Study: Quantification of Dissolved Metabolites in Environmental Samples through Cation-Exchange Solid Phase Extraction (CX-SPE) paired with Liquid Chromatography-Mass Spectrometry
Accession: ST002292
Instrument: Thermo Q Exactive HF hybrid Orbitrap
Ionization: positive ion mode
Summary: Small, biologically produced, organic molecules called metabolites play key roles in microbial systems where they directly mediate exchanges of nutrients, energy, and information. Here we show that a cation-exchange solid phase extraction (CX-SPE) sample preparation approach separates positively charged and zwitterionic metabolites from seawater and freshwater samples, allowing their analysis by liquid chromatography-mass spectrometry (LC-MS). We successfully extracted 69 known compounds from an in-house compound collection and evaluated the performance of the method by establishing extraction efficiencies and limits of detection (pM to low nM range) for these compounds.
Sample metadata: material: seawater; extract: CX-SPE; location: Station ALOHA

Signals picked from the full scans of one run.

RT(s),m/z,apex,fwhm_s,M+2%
413,185.038,2.1e4,5,-
415,127.050,2.4e4,31,-
416,421.234,2.1e4,12,-
416,212.165,1.7e4,9,-
416,105.045,9.8e4,14,-
416,294.952,2.4e4,17,-
416,159.028,1.9e4,8,-
417,139.098,2.1e4,7,-
418,133.097,4.4e4,17,-
418,346.010,1.9e4,13,-
418,185.129,1.9e4,18,-
418,224.128,1.6e4,7,-
418,184.170,1.6e4,8,-
419,126.078,4.0e4,21,-
419,216.124,2.0e4,22,-
419,164.107,1.9e4,6,-
419,416.374,1.8e4,5,-
419,135.044,1.7e4,5,-
419,536.166,1.7e4,10,-
420,422.185,9.6e4,113,-
420,110.080,3.2e4,121,-
420,212.900,2.9e4,23,-
420,298.177,2.7e4,67,-
420,406.204,2.4e4,12,-
420,264.123,2.3e4,14,-
420,78.956,2.3e4,20,-
420,512.504,2.0e4,15,-
420,460.271,1.6e4,9,-
421,505.222,6.4e4,72,-
421,226.211,2.7e4,53,-
421,227.266,2.4e4,6,-
421,73.066,1.9e4,22,-
421,539.227,1.8e4,13,-
421,314.180,1.8e4,7,-
421,180.109,1.7e4,14,-
422,208.097,3.3e4,59,-
422,95.050,2.4e4,7,-
422,157.083,1.9e4,12,-
423,142.080,4.0e4,6,-
423,107.071,2.9e4,190,-
423,398.126,2.3e4,29,-
423,395.217,2.3e4,25,-
423,167.118,1.8e4,22,-
423,207.124,1.6e4,6,-
424,373.234,1.1e5,18,-
424,139.073,3.7e4,14,-
424,95.086,2.9e4,83,-
424,181.034,2.8e4,30,-
424,183.077,2.7e4,7,-
424,112.062,2.3e4,20,-
424,246.145,2.1e4,5,-
424,466.991,1.7e4,11,-
425,118.123,9.9e4,40,-
425,122.060,2.4e4,41,-
425,179.064,2.4e4,22,-
425,227.270,2.2e4,14,-
425,115.051,2.0e4,15,-
425,217.107,2.0e4,10,-
425,152.107,1.9e4,10,-
425,180.113,1.8e4,6,-
425,341.104,1.8e4,8,-
425,419.185,1.6e4,7,-
426,158.097,2.4e4,20,-
426,233.915,1.9e4,8,-
427,239.095,4.1e4,21,-
427,211.295,3.2e4,27,-
427,173.071,2.3e4,29,-
428,152.071,7.8e4,38,-
428,117.103,2.8e4,99,-
428,182.081,2.8e4,29,-
428,284.161,1.9e4,12,-
428,198.185,1.9e4,17,-
428,282.134,1.8e4,9,-
429,153.066,3.0e4,86,-
429,198.113,2.7e4,20,-
429,150.092,2.0e4,7,-
429,452.322,1.9e4,13,-
429,403.190,1.6e4,6,-
430,105.045,1.0e5,12,-
430,180.066,4.0e4,20,-
430,148.097,3.7e4,36,-
430,268.155,2.4e4,9,-
430,680.480,2.3e4,21,-
430,224.100,2.1e4,19,-
430,170.101,3.9e4,84,-
430,88.022,2.4e4,17,-
430,614.250,2.2e4,9,-
430,284.197,2.0e4,5,-
430,148.112,2.0e4,28,-
430,523.232,1.6e4,15,-
430,369.102,1.6e4,8,-
431,142.080,4.6e4,9,-
431,281.150,4.5e4,105,-
431,167.005,3.7e4,15,-
431,340.619,3.3e4,15,-
431,137.108,2.4e4,12,-
431,61.068,2.2e4,20,-
432,412.390,1.4e5,4,-
432,93.035,2.5e4,38,-
432,108.081,2.3e4,21,-
432,76.125,1.8e4,7,-
432,318.301,1.7e4,13,-
433,134.129,6.5e4,16,-
433,338.161,4.3e4,11,-
433,472.896,2.3e4,16,-
433,139.098,2.3e4,6,-
433,294.952,2.1e4,10,-
433,379.172,2.0e4,9,-
434,326.057,1.1e5,20,-
434,401.125,9.5e4,13,-
434,229.155,3.3e4,21,-
434,155.082,3.3e4,84,-
434,173.092,3.1e4,14,-
434,446.032,2.4e4,6,-
434,178.987,2.4e4,69,-
434,536.165,2.1e4,14,-
435,261.121,1.9e4,6,-
437,410.184,3.6e4,59,-
437,372.962,2.9e4,8,-
437,229.126,2.5e4,26,-
437,245.150,2.4e4,23,-
437,229.199,2.4e4,16,-
437,167.082,2.0e4,16,-
437,714.213,2.0e4,7,-
437,183.113,1.7e4,15,-
438,158.118,3.3e4,45,-
438,279.160,2.9e4,81,-
438,153.077,2.5e4,23,-
438,91.042,2.3e4,13,-
439,174.113,2.4e4,17,-
440,128.076,2.6e4,16,-
440,268.155,2.4e4,5,-
440,98.090,2.3e4,7,-
440,170.093,1.7e4,7,-
441,164.092,3.0e4,36,-
441,188.129,2.3e4,6,-
441,403.234,2.2e4,9,-
441,97.065,2.1e4,16,-
443,116.052,4.9e4,11,-
443,233.090,2.8e4,6,-
443,112.051,8.3e4,15,-
443,119.053,3.3e4,9,-
443,91.095,3.0e4,192,-
443,448.165,2.5e4,17,-
443,126.086,2.3e4,7,-
443,109.102,2.2e4,20,-
443,233.916,2.2e4,11,-
443,120.081,2.1e4,20,-
443,247.167,1.6e4,6,-
444,249.124,5.9e4,72,-
444,236.082,4.4e4,55,-
444,285.181,2.7e4,15,-
444,145.097,2.6e4,14,-
444,198.112,2.2e4,15,-
444,217.107,1.9e4,11,-
444,176.092,1.9e4,11,-
444,264.123,1.8e4,10,-
445,139.030,8.9e4,12,-
445,128.071,8.2e4,29,-
445,193.095,6.1e4,121,-
445,657.256,4.8e4,31,-
445,350.119,4.5e4,14,-
445,391.190,3.0e4,123,-
445,235.108,2.5e4,58,-
445,216.067,2.3e4,27,-
445,194.129,2.0e4,6,-
445,477.227,1.9e4,11,-
446,118.052,4.5e4,12,-
446,328.136,3.5e4,12,-
446,580.688,3.3e4,46,-
446,406.204,3.1e4,20,-
447,162.113,8.3e4,19,-
447,98.091,3.4e4,15,-
447,368.601,3.0e4,32,-
448,85.040,3.5e4,15,-
448,196.097,2.8e4,49,-
448,185.129,2.4e4,6,-
448,126.055,2.0e4,4,-
449,579.689,6.0e4,13,-
449,111.045,5.1e4,19,-
449,504.124,3.8e4,14,-
449,78.956,2.6e4,18,-
449,149.014,2.4e4,9,-
449,161.092,2.3e4,9,-
450,421.201,1.0e5,128,-
450,146.081,7.4e4,28,-
450,396.169,4.9e4,47,-
450,213.160,3.8e4,127,-
450,237.077,3.3e4,11,-
450,294.134,3.0e4,72,-
450,313.997,2.9e4,26,-
450,141.114,2.8e4,65,-
450,163.087,2.8e4,10,-
450,244.118,2.8e4,16,-
450,115.123,2.7e4,8,-
450,714.211,2.3e4,6,-
450,430.021,2.1e4,6,-
450,179.064,2.0e4,15,-
451,105.045,1.1e5,8,-
451,90.917,4.0e4,16,-
